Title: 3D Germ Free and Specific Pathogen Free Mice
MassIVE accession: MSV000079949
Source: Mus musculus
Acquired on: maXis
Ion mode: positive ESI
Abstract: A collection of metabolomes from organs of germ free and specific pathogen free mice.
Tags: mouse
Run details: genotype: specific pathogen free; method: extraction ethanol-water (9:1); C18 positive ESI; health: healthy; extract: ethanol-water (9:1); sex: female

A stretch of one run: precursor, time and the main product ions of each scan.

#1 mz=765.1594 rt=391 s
mz | 89.0597 | 184.0741 | 296.1588 | 323.8864 | 337.1056 | 338.1063 | 449.0119 | 451.0445 | 452.0416 | 469.0550
rel_int | 208 | 350 | 172 | 176 | 758 | 370 | 319 | 1000 | 287 | 669

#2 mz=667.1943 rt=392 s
mz | 223.0926 | 263.1762 | 337.1022 | 351.1175 | 351.2155 | 353.0775 | 354.0871 | 371.2118 | 633.2700 | 665.3566
rel_int | 136 | 139 | 407 | 277 | 261 | 1000 | 183 | 257 | 183 | 169

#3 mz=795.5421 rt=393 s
mz | 81.0362 | 217.9739 | 261.1775 | 301.1848 | 308.0123 | 337.1038 | 347.1869 | 415.2413 | 423.2513 | 795.5424
rel_int | 103 | 108 | 151 | 101 | 115 | 228 | 144 | 122 | 112 | 1000

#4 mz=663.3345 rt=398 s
mz | 97.0679 | 171.0977 | 218.0325 | 249.1099 | 323.1641 | 337.1070 | 337.1961 | 349.2008 | 629.2891 | 663.3365
rel_int | 153 | 140 | 142 | 280 | 224 | 253 | 144 | 234 | 142 | 1000

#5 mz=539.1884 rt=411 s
mz | 120.0699 | 124.8809 | 133.0771 | 165.0908 | 193.1252 | 365.2237 | 456.2817 | 537.3336 | 537.4053 | 539.1864
rel_int | 132 | 128 | 252 | 128 | 122 | 128 | 134 | 188 | 151 | 1000

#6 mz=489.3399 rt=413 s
mz | 121.0979 | 125.0941 | 193.1223 | 245.1064 | 308.0331 | 361.2076 | 385.1534 | 419.1741 | 437.1888 | 489.3375
rel_int | 177 | 177 | 203 | 180 | 167 | 190 | 216 | 232 | 612 | 1000

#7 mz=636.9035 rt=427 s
mz | 121.0634 | 133.0881 | 155.0958 | 165.0912 | 177.1124 | 219.1227 | 221.1354 | 247.2073 | 291.2282 | 335.2588
rel_int | 699 | 634 | 630 | 355 | 1000 | 388 | 344 | 435 | 467 | 471

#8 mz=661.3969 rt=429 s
mz | 91.0745 | 144.0827 | 188.1001 | 231.1780 | 247.2053 | 317.2133 | 365.1354 | 366.1422 | 485.3097 | 661.3956
rel_int | 156 | 165 | 156 | 165 | 227 | 165 | 1000 | 156 | 165 | 241

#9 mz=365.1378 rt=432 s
mz | 105.0357 | 147.1240 | 159.1281 | 171.0096 | 171.0356 | 183.0822 | 243.1017 | 266.0995 | 281.1880 | 365.1339
rel_int | 110 | 73 | 77 | 66 | 62 | 79 | 92 | 71 | 66 | 1000

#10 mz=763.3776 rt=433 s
mz | 80.9503 | 184.0729 | 321.1355 | 365.1364 | 366.1352 | 421.2334 | 422.2356 | 422.3070 | 423.2399 | 437.0872
rel_int | 78 | 173 | 95 | 375 | 191 | 1000 | 164 | 88 | 96 | 124

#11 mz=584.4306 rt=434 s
mz | 70.0316 | 97.1013 | 129.8725 | 135.0473 | 163.0768 | 242.2854 | 243.2883 | 247.2401 | 365.1320 | 436.0824
rel_int | 154 | 158 | 151 | 136 | 145 | 1000 | 205 | 174 | 379 | 149

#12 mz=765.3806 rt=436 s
mz | 109.1060 | 148.1580 | 184.0721 | 283.0169 | 365.1332 | 421.2332 | 484.3615 | 505.3508 | 523.3586 | 765.3765
rel_int | 171 | 173 | 606 | 321 | 1000 | 531 | 182 | 216 | 237 | 298

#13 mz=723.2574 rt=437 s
mz | 184.0788 | 365.1379 | 372.8994 | 375.2022 | 381.1093 | 382.1123 | 382.1767 | 383.1159 | 392.3237 | 401.2287
rel_int | 155 | 203 | 103 | 100 | 1000 | 326 | 97 | 180 | 106 | 103

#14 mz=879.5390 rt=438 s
mz | 187.1172 | 365.1384 | 366.1375 | 535.2954 | 537.3988 | 538.3937 | 538.4283 | 539.3374 | 568.3203 | 839.7997
rel_int | 108 | 1000 | 452 | 136 | 230 | 176 | 99 | 105 | 99 | 116

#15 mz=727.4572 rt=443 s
mz | 89.0579 | 95.0845 | 111.1188 | 191.0974 | 248.2067 | 339.2905 | 392.3375 | 408.9665 | 415.2981 | 727.4612
rel_int | 117 | 124 | 130 | 128 | 128 | 256 | 132 | 121 | 119 | 1000

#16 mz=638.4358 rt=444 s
mz | 89.0579 | 168.9597 | 184.0750 | 185.0788 | 335.1808 | 338.1863 | 363.0729 | 371.1617 | 635.3900 | 638.4331
rel_int | 158 | 170 | 1000 | 235 | 145 | 147 | 147 | 283 | 204 | 172

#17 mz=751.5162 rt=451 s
mz | 157.0333 | 193.1136 | 220.1328 | 276.9601 | 277.2017 | 371.1624 | 407.2403 | 453.2985 | 749.4357 | 751.5190
rel_int | 131 | 120 | 148 | 122 | 124 | 146 | 133 | 124 | 155 | 1000

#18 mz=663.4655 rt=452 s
mz | 164.9322 | 169.8857 | 184.0702 | 288.8931 | 319.2271 | 363.2276 | 435.2598 | 577.5740 | 661.4367 | 663.4628
rel_int | 95 | 98 | 268 | 105 | 95 | 99 | 127 | 104 | 95 | 1000

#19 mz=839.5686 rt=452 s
mz | 132.9920 | 134.0885 | 167.1093 | 229.1482 | 368.1503 | 397.1255 | 537.3926 | 616.2224 | 651.5577 | 839.5673
rel_int | 167 | 190 | 169 | 148 | 180 | 161 | 161 | 172 | 151 | 1000

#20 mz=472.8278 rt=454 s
mz | 89.0634 | 102.0679 | 124.0823 | 155.1039 | 163.1475 | 166.0856 | 177.1155 | 188.0999 | 221.1370 | 262.1224
rel_int | 1000 | 529 | 515 | 544 | 537 | 860 | 757 | 507 | 691 | 529

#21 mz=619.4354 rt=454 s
mz | 179.1069 | 190.0871 | 213.1261 | 225.1874 | 259.9930 | 263.1759 | 318.2157 | 323.2515 | 387.1978 | 619.4374
rel_int | 73 | 71 | 72 | 76 | 81 | 83 | 68 | 75 | 71 | 1000

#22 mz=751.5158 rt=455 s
mz | 133.0858 | 178.1152 | 190.0951 | 193.1578 | 223.0950 | 281.1307 | 362.7348 | 425.2195 | 433.2916 | 751.5146
rel_int | 205 | 69 | 70 | 71 | 66 | 78 | 71 | 81 | 112 | 1000

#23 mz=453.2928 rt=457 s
mz | 77.0388 | 89.0596 | 144.0727 | 165.0904 | 243.1307 | 433.2091 | 451.2395 | 451.2713 | 451.3247 | 453.2925
rel_int | 123 | 170 | 135 | 168 | 131 | 124 | 135 | 137 | 123 | 1000

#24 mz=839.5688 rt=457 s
mz | 83.0492 | 118.0982 | 133.0871 | 134.8487 | 176.1053 | 253.1401 | 355.3199 | 385.1647 | 538.4106 | 839.5739
rel_int | 99 | 127 | 207 | 96 | 89 | 93 | 107 | 92 | 110 | 1000

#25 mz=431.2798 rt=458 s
mz | 133.0861 | 144.0827 | 157.0862 | 166.0589 | 250.9358 | 252.1654 | 271.2348 | 357.2297 | 429.3105 | 431.2770
rel_int | 169 | 210 | 184 | 179 | 151 | 174 | 159 | 159 | 341 | 1000

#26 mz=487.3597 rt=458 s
mz | 107.0860 | 123.0793 | 137.1041 | 142.9967 | 203.0878 | 263.1733 | 334.1737 | 384.3524 | 485.2973 | 487.3615
rel_int | 166 | 117 | 127 | 117 | 121 | 129 | 117 | 133 | 119 | 1000

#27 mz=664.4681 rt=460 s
mz | 115.9627 | 175.1141 | 187.1390 | 233.1407 | 349.2640 | 363.2558 | 365.1350 | 535.1814 | 662.5287 | 664.4692
rel_int | 137 | 112 | 110 | 118 | 135 | 107 | 176 | 114 | 117 | 1000

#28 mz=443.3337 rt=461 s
mz | 94.0657 | 96.9289 | 149.1150 | 218.0590 | 236.1277 | 267.2226 | 385.1707 | 399.2448 | 441.3069 | 443.3352
rel_int | 198 | 189 | 198 | 192 | 321 | 215 | 244 | 198 | 272 | 1000

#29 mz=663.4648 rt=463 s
mz | 128.1518 | 151.1144 | 218.9639 | 323.2596 | 349.2452 | 594.0330 | 624.4462 | 661.3840 | 661.4362 | 663.4664
rel_int | 22 | 24 | 24 | 34 | 24 | 24 | 23 | 31 | 29 | 1000

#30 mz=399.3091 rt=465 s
mz | 133.0999 | 135.0818 | 142.0614 | 149.1344 | 193.1029 | 228.1204 | 242.9699 | 300.1093 | 331.2145 | 399.3065
rel_int | 94 | 97 | 96 | 84 | 115 | 120 | 142 | 104 | 89 | 1000

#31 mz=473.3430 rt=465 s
mz | 93.8864 | 107.0825 | 121.0673 | 133.0884 | 178.1745 | 183.1064 | 189.1238 | 213.1611 | 303.1646 | 473.3425
rel_int | 111 | 77 | 109 | 80 | 104 | 86 | 82 | 89 | 79 | 1000

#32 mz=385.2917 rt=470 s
mz | 91.0554 | 131.0414 | 151.1143 | 243.1804 | 246.0812 | 283.2581 | 324.3244 | 340.3128 | 383.0898 | 385.2907
rel_int | 91 | 90 | 84 | 93 | 87 | 96 | 141 | 86 | 87 | 1000

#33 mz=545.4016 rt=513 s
mz | 113.0042 | 273.1332 | 277.0963 | 323.3141 | 367.3349 | 425.2983 | 487.3394 | 499.2775 | 529.2883 | 545.4027
rel_int | 182 | 103 | 130 | 109 | 115 | 103 | 117 | 117 | 111 | 1000

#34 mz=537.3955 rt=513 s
mz | 89.0635 | 224.1242 | 227.1190 | 246.0973 | 311.2956 | 328.9901 | 357.2408 | 478.2593 | 535.3592 | 537.3934
rel_int | 86 | 73 | 71 | 69 | 79 | 66 | 68 | 70 | 65 | 1000

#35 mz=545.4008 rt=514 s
mz | 97.0660 | 167.0968 | 209.0716 | 249.0938 | 253.1327 | 264.1202 | 410.2217 | 493.9622 | 514.6970 | 545.4003
rel_int | 177 | 146 | 146 | 149 | 140 | 142 | 144 | 153 | 135 | 1000

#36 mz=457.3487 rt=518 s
mz | 118.0863 | 121.0651 | 133.0978 | 157.0958 | 173.1346 | 203.1780 | 272.7652 | 306.9279 | 427.6913 | 457.3498
rel_int | 59 | 53 | 53 | 51 | 53 | 51 | 58 | 51 | 63 | 1000

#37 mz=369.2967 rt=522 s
mz | 82.0071 | 102.0740 | 111.0831 | 121.1017 | 135.1213 | 145.1055 | 243.1373 | 324.3252 | 325.3282 | 369.2972
rel_int | 150 | 129 | 148 | 205 | 139 | 131 | 141 | 694 | 293 | 1000

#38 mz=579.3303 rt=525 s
mz | 162.9785 | 180.9899 | 216.9932 | 234.9982 | 237.0505 | 244.9834 | 262.9940 | 263.0406 | 263.9970 | 449.1897
rel_int | 255 | 714 | 177 | 468 | 305 | 349 | 1000 | 139 | 157 | 234

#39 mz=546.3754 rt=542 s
mz | 122.0602 | 131.0872 | 189.0583 | 207.0728 | 258.1480 | 276.1542 | 378.2285 | 434.2491 | 526.4023 | 546.3727
rel_int | 162 | 183 | 155 | 157 | 268 | 221 | 171 | 394 | 162 | 1000

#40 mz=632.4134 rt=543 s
mz | 290.1366 | 320.2940 | 393.1273 | 460.2673 | 520.2928 | 521.3002 | 572.3948 | 573.4042 | 629.4218 | 632.4155
rel_int | 169 | 141 | 140 | 223 | 233 | 155 | 194 | 239 | 201 | 1000

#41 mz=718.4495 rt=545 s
mz | 184.0720 | 446.3235 | 486.2712 | 546.3106 | 658.4216 | 658.4382 | 715.4370 | 715.4814 | 716.4204 | 718.4505
rel_int | 254 | 177 | 168 | 190 | 183 | 172 | 185 | 168 | 216 | 1000

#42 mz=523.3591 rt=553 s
mz | 190.1238 | 191.0311 | 211.0947 | 243.0441 | 243.1185 | 264.1279 | 285.1281 | 313.2711 | 521.3455 | 523.3574
rel_int | 177 | 174 | 261 | 166 | 164 | 634 | 220 | 164 | 348 | 1000

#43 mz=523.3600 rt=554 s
mz | 164.1216 | 194.0212 | 209.0779 | 211.0928 | 264.1190 | 374.1402 | 442.4228 | 521.3390 | 521.8256 | 523.3610
rel_int | 86 | 86 | 115 | 185 | 78 | 73 | 76 | 166 | 79 | 1000

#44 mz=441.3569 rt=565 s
mz | 90.0586 | 107.0517 | 109.1072 | 125.0319 | 147.0516 | 163.1451 | 216.0148 | 307.9912 | 341.1866 | 441.3543
rel_int | 163 | 138 | 138 | 127 | 143 | 134 | 129 | 158 | 131 | 1000

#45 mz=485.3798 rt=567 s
mz | 107.0844 | 109.1244 | 116.0695 | 137.1340 | 233.1221 | 282.1517 | 345.1963 | 439.3541 | 458.3679 | 485.3807
rel_int | 150 | 127 | 140 | 138 | 113 | 186 | 123 | 148 | 113 | 1000

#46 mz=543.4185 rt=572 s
mz | 167.0656 | 179.0680 | 183.0635 | 212.1299 | 240.1905 | 258.1312 | 259.1334 | 347.2530 | 371.2591 | 543.4215
rel_int | 126 | 148 | 178 | 176 | 154 | 143 | 170 | 121 | 127 | 1000

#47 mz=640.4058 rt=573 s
mz | 87.0453 | 177.1138 | 203.1263 | 261.1728 | 379.3484 | 429.2852 | 637.3939 | 638.4006 | 638.4810 | 640.4086
rel_int | 463 | 451 | 425 | 355 | 269 | 276 | 474 | 444 | 272 | 1000

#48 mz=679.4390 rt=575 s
mz | 108.0867 | 193.0975 | 211.1007 | 265.1470 | 267.1642 | 311.2947 | 483.3762 | 578.4445 | 677.4203 | 679.4344
rel_int | 121 | 140 | 201 | 115 | 138 | 133 | 128 | 115 | 260 | 1000

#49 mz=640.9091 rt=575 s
mz | 87.0443 | 121.1068 | 212.0957 | 261.1606 | 265.0642 | 267.0903 | 417.2446 | 637.3929 | 638.3817 | 640.9103
rel_int | 339 | 238 | 322 | 294 | 258 | 269 | 283 | 543 | 311 | 1000

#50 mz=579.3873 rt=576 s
mz | 217.0649 | 257.9204 | 301.0501 | 465.2418 | 502.3648 | 559.9538 | 576.3696 | 576.4139 | 577.3674 | 579.3875
rel_int | 114 | 122 | 118 | 159 | 134 | 159 | 116 | 114 | 616 | 1000

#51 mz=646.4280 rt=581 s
mz | 207.1359 | 208.1383 | 223.0971 | 262.1458 | 280.1519 | 534.3032 | 535.3091 | 586.4045 | 644.4056 | 646.4327
rel_int | 218 | 232 | 214 | 169 | 378 | 229 | 174 | 395 | 206 | 1000

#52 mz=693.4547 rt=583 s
mz | 139.1530 | 211.0924 | 417.2856 | 437.2142 | 483.3621 | 505.3517 | 506.3503 | 691.4458 | 691.5315 | 693.4561
rel_int | 33 | 167 | 33 | 105 | 54 | 134 | 62 | 69 | 36 | 1000

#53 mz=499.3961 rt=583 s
mz | 81.0685 | 95.0903 | 103.0445 | 116.0720 | 124.0848 | 145.1273 | 187.0794 | 226.2152 | 401.8822 | 499.3974
rel_int | 161 | 175 | 177 | 250 | 144 | 194 | 142 | 144 | 131 | 1000

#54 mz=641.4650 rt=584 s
mz | 234.1500 | 244.8454 | 262.1387 | 280.1554 | 281.1580 | 293.1632 | 404.3327 | 477.3155 | 478.3257 | 639.4154
rel_int | 757 | 309 | 588 | 1000 | 546 | 274 | 303 | 654 | 324 | 367

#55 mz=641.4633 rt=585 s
mz | 209.0771 | 234.1494 | 260.1274 | 262.1429 | 278.1394 | 280.1540 | 477.3263 | 584.3941 | 585.3781 | 639.4265
rel_int | 382 | 597 | 569 | 510 | 736 | 399 | 1000 | 403 | 344 | 771

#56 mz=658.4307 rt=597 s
mz | 186.1178 | 237.8137 | 265.1436 | 292.1524 | 413.2590 | 547.3378 | 598.4125 | 599.4396 | 655.4677 | 658.4265
rel_int | 187 | 179 | 231 | 228 | 203 | 191 | 354 | 193 | 193 | 1000

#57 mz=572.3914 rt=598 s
mz | 123.0703 | 248.1287 | 284.8196 | 400.2436 | 413.2650 | 457.2967 | 460.2727 | 512.3683 | 569.4339 | 572.3922
rel_int | 104 | 476 | 129 | 109 | 114 | 134 | 109 | 173 | 102 | 1000

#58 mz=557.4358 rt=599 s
mz | 96.0872 | 241.0681 | 254.1460 | 271.1747 | 315.1102 | 446.2944 | 498.3533 | 554.9178 | 555.3615 | 557.4377
rel_int | 173 | 170 | 173 | 153 | 170 | 182 | 391 | 168 | 187 | 1000

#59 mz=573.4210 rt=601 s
mz | 177.0910 | 247.1019 | 349.1739 | 359.2358 | 400.2405 | 401.2565 | 461.2959 | 512.3736 | 571.4149 | 573.4241
rel_int | 187 | 388 | 140 | 152 | 256 | 177 | 304 | 157 | 243 | 1000

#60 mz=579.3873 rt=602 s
mz | 153.0930 | 270.1291 | 371.3195 | 387.1631 | 576.4115 | 576.8806 | 577.2964 | 577.3723 | 577.4160 | 579.3882
rel_int | 91 | 86 | 88 | 89 | 111 | 103 | 85 | 269 | 166 | 1000
